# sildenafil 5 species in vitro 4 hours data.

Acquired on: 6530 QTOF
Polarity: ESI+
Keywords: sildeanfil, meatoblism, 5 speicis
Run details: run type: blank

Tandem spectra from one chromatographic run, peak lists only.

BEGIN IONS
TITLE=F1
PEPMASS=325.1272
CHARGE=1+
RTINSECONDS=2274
275.2559 15
244.1485 14
231.1158 9
227.1955 8
227.0667 24
220.9189 19
220.8811 10
196.9842 9
196.9089 100
176.8818 31
175.8965 16
174.1219 13
169.0847 13
167.0788 22
166.1561 8
166.1101 36
161.0907 9
161.0591 27
141.0712 20
123.0065 9
110.9788 19
104.0856 26
END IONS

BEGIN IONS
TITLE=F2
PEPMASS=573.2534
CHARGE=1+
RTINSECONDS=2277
573.2534 100
501.2326 9
485.2011 3
440.8240 3
385.0973 3
344.1542 3
343.1348 27
273.1925 5
272.1030 4
253.1052 7
231.1414 3
229.1157 5
225.1566 4
211.1533 8
211.1099 6
189.0455 3
174.1069 3
149.1310 6
133.1005 4
123.0790 4
121.1006 5
121.0200 6
END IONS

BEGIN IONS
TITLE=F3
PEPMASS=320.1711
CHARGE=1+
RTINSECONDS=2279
248.1427 4
202.9129 14
184.9070 12
182.9099 13
174.9474 4
169.9005 5
158.9122 5
152.9611 6
149.0255 15
144.9628 7
140.9615 12
135.0767 10
133.1071 10
129.0671 14
126.0577 4
125.0592 60
122.9919 9
120.0950 13
101.0571 30
100.0468 100
END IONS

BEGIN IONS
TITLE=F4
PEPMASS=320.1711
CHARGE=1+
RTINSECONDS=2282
285.1472 12
220.0777 33
202.9004 19
197.0706 15
172.9572 15
164.9376 12
161.0878 21
152.9470 48
145.9200 21
145.0966 31
142.9659 35
141.9635 26
136.9237 26
125.0567 56
123.0799 17
121.0569 15
121.0187 12
107.0849 14
104.9990 17
104.1031 28
101.0529 42
100.0469 100
END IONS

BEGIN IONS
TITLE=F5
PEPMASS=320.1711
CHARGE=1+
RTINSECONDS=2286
267.9732 23
256.8190 16
223.8704 7
206.9400 7
202.9420 12
202.9126 19
184.9229 12
182.9203 11
175.9674 15
174.9024 17
160.9411 8
160.9048 29
147.0760 30
138.9710 38
129.0726 6
125.0659 18
122.9576 10
118.9152 34
115.0755 20
102.0189 14
101.0531 21
100.0494 100
END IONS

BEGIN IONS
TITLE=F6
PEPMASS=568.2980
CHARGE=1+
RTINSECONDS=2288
436.1964 6
432.4806 7
387.1290 13
356.0137 10
342.1360 10
306.2153 6
284.8611 6
277.1901 19
270.0492 7
269.9117 8
242.9046 9
219.1114 5
212.8867 5
177.1120 5
171.0702 13
167.1334 6
143.0733 6
131.0427 6
125.0655 12
101.0512 27
100.1169 8
100.0478 100
END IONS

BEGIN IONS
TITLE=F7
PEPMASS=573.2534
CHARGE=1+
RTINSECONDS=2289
573.2538 100
501.2333 25
485.3690 20
485.2061 7
455.0649 12
429.2622 9
425.6906 10
376.7506 16
363.0674 20
344.1464 9
343.8599 12
343.1389 43
313.0279 7
312.1870 17
307.7893 13
195.0883 9
172.9523 8
163.1773 11
144.1099 10
125.1238 18
124.0401 7
105.0670 11
END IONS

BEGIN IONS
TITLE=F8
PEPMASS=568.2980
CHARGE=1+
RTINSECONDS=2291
429.1642 4
402.8227 8
387.2023 4
387.1060 15
347.8777 4
338.9062 6
311.2932 4
293.1717 8
282.2306 6
268.8782 21
257.1483 6
237.1211 9
229.9763 14
194.9632 11
113.0214 9
104.1012 10
101.0697 6
100.9497 4
100.0487 100
END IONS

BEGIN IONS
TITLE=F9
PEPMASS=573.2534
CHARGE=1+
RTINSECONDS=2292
573.2565 100
517.1869 10
502.2314 9
501.8497 8
501.2367 26
485.2093 7
461.1108 8
413.1730 10
400.7785 17
346.3908 7
345.1709 8
344.1505 15
271.1160 6
205.1587 9
195.1260 31
167.0606 10
161.0900 14
152.1778 11
141.0088 21
135.1172 15
119.0796 14
109.1022 12
END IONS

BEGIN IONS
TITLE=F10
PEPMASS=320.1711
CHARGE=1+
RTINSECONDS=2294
276.2668 10
246.1250 11
246.0794 13
244.8680 26
217.0580 10
202.9076 94
195.0771 11
186.8944 26
183.9421 19
183.0420 16
178.9482 14
170.9479 37
152.9808 10
152.9514 18
142.9421 79
140.9280 27
137.9455 11
136.9196 57
134.9534 31
126.0631 53
101.0589 14
100.0478 100
END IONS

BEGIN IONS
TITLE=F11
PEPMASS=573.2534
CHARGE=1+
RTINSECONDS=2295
573.2482 100
556.2789 3
501.2577 3
481.2643 22
472.1172 3
453.1405 8
436.6650 11
429.2263 5
426.7556 3
381.2410 7
379.4657 10
368.2442 7
343.1455 49
311.3454 3
267.1202 13
239.0908 11
208.1275 3
191.0192 4
190.9611 20
187.1032 9
135.0427 6
121.0284 10
END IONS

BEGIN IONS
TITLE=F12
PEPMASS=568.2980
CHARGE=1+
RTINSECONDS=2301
429.8061 7
400.8412 5
399.6924 5
360.8817 12
359.1093 11
320.8887 7
282.9237 4
278.8787 27
230.1199 6
193.8621 4
143.0663 23
141.0141 14
115.0378 12
101.0503 12
100.0453 100
END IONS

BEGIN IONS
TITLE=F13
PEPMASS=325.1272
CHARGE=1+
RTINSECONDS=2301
325.1306 12
271.7430 17
262.9477 18
262.8867 10
238.8842 58
220.9210 96
208.9036 18
204.9136 11
203.2336 30
202.9094 100
194.8696 38
182.9386 11
180.8676 45
178.9439 35
172.9568 12
170.9319 13
166.9379 15
164.8650 18
131.0822 24
118.9224 13
109.1281 10
109.0977 59
END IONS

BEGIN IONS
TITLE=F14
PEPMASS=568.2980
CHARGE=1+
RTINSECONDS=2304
515.1497 4
512.0038 4
503.6872 4
440.7519 5
432.8080 6
430.1147 5
413.1131 5
400.8043 16
326.8098 4
297.1939 12
288.8232 5
279.0641 9
269.0403 25
243.0488 18
241.1539 8
231.0342 13
190.2445 5
130.8287 5
119.0813 26
112.0363 25
100.0449 100
100.0070 6
END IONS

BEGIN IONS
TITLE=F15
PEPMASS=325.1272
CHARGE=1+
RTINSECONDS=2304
274.8493 8
266.8881 7
264.8810 38
220.9711 6
220.9111 11
204.0266 11
202.9103 100
201.0551 40
200.9263 31
194.8777 5
192.9306 8
192.0828 5
184.9190 18
184.8809 30
178.8788 10
141.0142 24
140.9533 7
139.1366 6
138.9752 12
115.0775 5
112.1150 33
110.0732 34
END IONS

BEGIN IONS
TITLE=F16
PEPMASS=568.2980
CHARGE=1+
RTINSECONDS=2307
492.1012 4
444.7542 5
433.8069 6
429.7685 14
372.0668 8
371.8936 12
367.4112 5
354.0037 4
346.9297 20
342.8299 30
302.8979 15
274.7608 5
251.2690 5
187.2396 7
184.1277 8
184.0651 28
169.9183 5
123.0385 6
106.0489 9
101.0481 28
100.1090 10
100.0459 100
END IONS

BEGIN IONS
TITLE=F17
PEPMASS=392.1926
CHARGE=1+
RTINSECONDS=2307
314.8395 12
287.8397 19
260.8948 22
256.8212 82
230.9416 27
227.0462 10
220.9124 27
218.9106 8
218.8597 38
204.9374 100
196.0837 26
178.9596 25
164.9763 11
164.9430 47
164.7999 11
160.1277 9
151.0398 15
131.0215 10
130.9323 52
127.9653 8
114.9899 34
100.0759 30
END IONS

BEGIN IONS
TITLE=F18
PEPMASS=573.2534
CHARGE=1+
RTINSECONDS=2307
542.4859 9
535.4291 9
510.0015 12
467.0931 9
452.4264 16
447.7014 9
437.0341 10
414.8158 18
386.3298 10
367.8063 9
347.8945 9
319.1648 23
306.7593 37
270.1408 10
263.7912 26
247.0051 26
245.1543 9
198.1272 9
198.0859 31
136.1411 9
136.0738 100
111.0468 27
END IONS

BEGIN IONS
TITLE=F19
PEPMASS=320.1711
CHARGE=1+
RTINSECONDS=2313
316.7957 29
309.2879 6
299.9164 7
287.8755 8
263.1227 8
256.8373 9
214.8630 23
212.9463 17
202.9101 100
197.8490 40
193.0716 25
184.9273 7
184.8899 9
183.1662 6
164.9068 13
151.8597 7
150.9503 32
146.0818 25
132.9183 17
130.8841 21
112.9662 18
100.0510 10
END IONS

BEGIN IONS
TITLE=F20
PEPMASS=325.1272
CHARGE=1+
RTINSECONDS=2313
297.0443 24
264.8821 20
262.8372 7
260.0234 8
246.8642 20
220.9189 22
220.8886 31
210.9210 26
205.1031 16
202.9078 100
193.9240 14
188.8982 8
180.9390 17
176.8762 10
174.8849 42
160.8929 31
156.8724 7
151.0038 7
134.9570 31
128.8724 28
113.9779 45
108.0361 8
END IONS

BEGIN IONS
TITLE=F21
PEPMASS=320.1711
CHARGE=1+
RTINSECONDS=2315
298.8311 13
233.9927 9
228.8794 16
221.2288 14
220.9116 29
202.9103 100
198.8724 31
189.9335 15
189.0567 27
184.9040 72
171.0769 7
156.0471 32
154.9612 35
152.8951 14
149.0046 31
142.9604 33
136.9124 11
130.8672 13
122.9416 12
106.9657 10
101.0476 12
100.0416 18
END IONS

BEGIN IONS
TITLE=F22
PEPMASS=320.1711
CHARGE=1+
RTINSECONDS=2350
299.2129 4
262.8882 6
244.9255 8
244.8831 24
203.9369 5
202.9062 100
198.9712 4
198.9241 11
198.8770 15
191.9711 8
188.2194 4
172.9253 9
164.9629 4
161.8164 5
142.9455 12
138.9939 8
138.9603 23
129.9027 8
113.0234 4
110.9758 11
105.0809 4
END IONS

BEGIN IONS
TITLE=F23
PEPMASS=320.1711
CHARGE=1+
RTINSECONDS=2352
314.1791 6
286.9438 6
279.9397 8
253.9895 6
244.8773 17
224.2259 5
221.1933 7
220.9103 61
202.9066 100
201.1331 6
188.9400 16
182.0481 9
181.0184 5
180.9107 20
176.7995 5
174.9204 49
173.8625 13
154.1895 5
144.1646 7
128.9445 24
114.9855 7
103.0003 15
END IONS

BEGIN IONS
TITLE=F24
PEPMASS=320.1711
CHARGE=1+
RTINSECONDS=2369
312.9444 4
305.7056 4
220.9124 20
202.9104 100
188.9294 19
184.1045 4
162.8507 9
156.9261 7
147.9279 5
144.0753 4
142.9394 50
141.9121 16
140.9498 17
139.9009 5
122.9674 9
121.0645 4
END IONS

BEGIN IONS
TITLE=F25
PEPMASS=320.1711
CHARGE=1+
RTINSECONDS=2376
258.8659 39
244.9476 8
244.8720 10
214.8782 20
212.2525 7
203.9124 35
202.9029 100
184.9233 29
182.9110 31
181.0031 8
178.1082 16
178.0664 30
176.0647 45
157.9736 14
155.8888 54
146.9404 16
144.9199 47
131.0816 8
129.0069 9
123.9853 32
121.0278 32
107.0078 32
END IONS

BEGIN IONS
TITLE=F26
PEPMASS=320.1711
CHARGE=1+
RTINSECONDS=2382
284.1578 5
279.0528 19
274.8462 14
260.9113 10
256.8147 15
228.8880 46
228.0882 12
202.8919 5
198.1095 5
191.8177 4
180.9304 4
179.0744 5
165.9706 15
165.1834 6
163.9351 4
163.0044 12
151.8881 34
140.9514 100
123.0275 5
122.9452 22
112.9850 8
107.0873 17
END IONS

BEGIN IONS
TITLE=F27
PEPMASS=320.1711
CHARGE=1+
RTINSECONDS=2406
256.9143 6
256.8250 20
241.1617 10
232.8992 6
232.8625 13
220.9238 11
202.9087 100
178.8783 14
154.9878 45
153.0070 8
152.9458 7
152.8989 20
140.9807 6
140.9537 9
140.9080 7
132.9121 9
128.9952 39
127.0146 6
126.9766 15
123.0660 7
123.0136 43
107.0093 35
END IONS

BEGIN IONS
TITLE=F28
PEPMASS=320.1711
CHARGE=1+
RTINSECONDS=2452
285.0176 5
206.8750 10
203.0797 5
203.0141 4
202.9021 100
201.8674 5
197.9565 4
197.8734 23
184.9138 20
160.8632 13
156.1291 4
153.9230 5
152.9011 11
144.9536 22
144.9134 29
141.9534 59
127.9875 60
122.0265 4
115.0721 38
105.0685 31
END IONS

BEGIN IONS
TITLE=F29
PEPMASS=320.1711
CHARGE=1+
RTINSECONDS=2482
282.8952 5
276.1287 5
268.9488 12
263.0554 5
256.8397 36
250.1541 5
220.9124 7
216.8773 7
202.9078 100
186.0478 17
180.9236 22
170.0825 12
168.8989 24
159.8992 13
158.9030 8
139.0603 6
138.9622 39
130.9743 13
125.0627 26
123.0277 5
114.9441 20
END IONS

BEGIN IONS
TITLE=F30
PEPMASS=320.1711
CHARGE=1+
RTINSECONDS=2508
302.1212 5
282.8950 6
202.9069 33
197.8603 15
184.8982 49
176.9310 22
166.0022 7
152.9055 5
141.1630 6
141.0228 40
140.9503 100
138.9197 7
130.8830 5
126.0572 20
END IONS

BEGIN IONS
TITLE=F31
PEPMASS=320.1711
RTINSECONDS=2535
309.0058 6
298.9358 5
269.7922 4
265.3257 6
245.9448 9
240.8647 9
222.1202 36
220.9230 23
210.8863 12
210.1475 4
202.9374 7
202.9000 19
198.9763 13
185.0843 5
185.0150 5
184.9141 100
174.1315 5
168.8975 7
158.9239 5
130.8659 40
128.8641 19
125.0534 36
END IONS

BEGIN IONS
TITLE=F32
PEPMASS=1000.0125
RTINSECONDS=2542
993.0916 7
944.0093 35
827.9715 6
816.6613 5
782.2681 6
759.3642 6
752.8225 11
747.2069 8
736.0590 8
709.2750 10
684.6799 5
666.1122 6
643.3839 5
503.8796 6
402.2715 5
361.3466 5
271.3251 7
271.2233 6
271.1069 100
247.1017 5
173.8738 6
114.8579 6
END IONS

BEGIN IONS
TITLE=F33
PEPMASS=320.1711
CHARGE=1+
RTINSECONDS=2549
214.8395 21
204.8980 28
202.9245 15
198.9275 100
161.1121 22
139.9417 24
139.9149 80
112.9329 32
112.8757 24
105.8737 12
END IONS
